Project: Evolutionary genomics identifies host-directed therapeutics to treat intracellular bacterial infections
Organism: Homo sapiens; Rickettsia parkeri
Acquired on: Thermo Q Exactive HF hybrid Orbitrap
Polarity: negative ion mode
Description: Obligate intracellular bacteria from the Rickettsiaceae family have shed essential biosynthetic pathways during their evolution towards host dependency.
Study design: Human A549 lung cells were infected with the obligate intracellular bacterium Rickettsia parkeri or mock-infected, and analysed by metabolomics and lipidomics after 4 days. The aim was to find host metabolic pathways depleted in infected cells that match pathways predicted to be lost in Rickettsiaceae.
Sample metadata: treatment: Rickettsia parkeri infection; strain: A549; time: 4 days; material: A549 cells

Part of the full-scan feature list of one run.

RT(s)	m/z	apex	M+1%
1	228.979	7.7e5	-
2	232.975	8.7e5	-
4	231.931	2.8e5	-
23	259.816	7.5e5	-
23	220.814	5.9e5	-
23	222.829	3.6e5	-
23	224.826	3.3e5	-
23	260.946	2.9e5	-
24	248.960	1.4e6	-
24	226.978	4.8e5	-
24	280.952	1.0e6	-
24	685.999	1.0e6	-
24	255.160	6.3e5	-
24	227.092	5.6e5	-
24	236.096	4.4e5	-
24	294.951	4.3e5	-
24	716.009	3.8e5	-
24	282.948	3.6e5	-
24	239.128	2.9e5	-
24	255.123	2.3e5	-
25	265.148	1.6e6	-
25	311.169	1.4e6	22
25	339.200	1.4e6	26
25	293.176	1.2e6	22
25	447.134	4.3e5	-
25	297.153	4.1e5	-
25	497.167	3.7e5	-
25	730.025	3.0e5	-
25	421.942	3.0e5	-
25	241.217	2.0e5	-
25	243.062	2.9e5	-
25	342.944	2.5e5	-
25	250.145	2.2e5	-
25	374.273	2.1e5	-
26	301.792	5.6e5	-
26	388.984	1.4e6	-
26	754.995	1.4e6	-
26	262.976	1.3e6	-
26	465.234	1.3e6	-
26	345.155	1.2e6	-
26	606.008	1.1e6	-
26	456.971	8.7e5	-
26	241.108	7.2e5	-
26	822.983	6.3e5	-
26	562.958	6.1e5	-
26	331.140	4.9e5	-
26	374.968	4.7e5	-
26	524.959	4.3e5	-
26	904.987	4.2e5	-
26	442.956	3.1e5	-
26	255.087	2.5e5	-
26	273.135	2.1e5	-
28	488.168	3.0e5	-
28	484.176	2.2e5	-
28	239.092	4.7e5	-
28	273.967	3.9e5	-
28	438.170	3.9e5	-
28	239.067	2.8e5	-
28	498.192	2.8e5	-
28	359.171	2.2e5	-
28	253.144	2.2e5	-
29	327.145	4.9e5	-
29	374.176	4.6e5	-
29	449.240	3.3e5	-
29	283.155	3.1e5	-
29	371.171	2.2e5	-
29	351.218	5.1e5	24
29	335.110	3.4e5	-
29	431.229	2.4e5	29
29	405.213	2.3e5	-
29	255.160	2.3e5	-
29	434.196	2.2e5	-
29	353.233	2.1e5	-
29	282.098	6.1e5	-
29	221.118	5.0e5	-
29	373.187	3.0e5	-
29	388.191	2.7e5	-
29	300.193	2.1e5	-
29	417.213	2.1e5	-
29	433.244	1.9e5	-
29	507.281	1.8e5	-
30	314.209	2.9e5	-
30	437.239	2.5e5	-
30	344.219	2.2e5	-
30	475.256	2.2e5	-
31	309.171	1.4e6	18
31	447.134	2.8e5	-
31	270.208	3.6e5	17
32	236.105	9.7e5	13
32	221.154	6.8e5	14
32	277.144	2.7e5	-
32	375.179	1.8e5	-
32	297.959	3.0e5	-
32	311.186	7.6e5	16
32	229.181	3.7e5	-
33	227.165	2.9e5	19
33	313.120	3.1e5	23
34	239.129	1.2e6	15
34	429.080	8.9e5	30
34	249.149	4.9e5	18
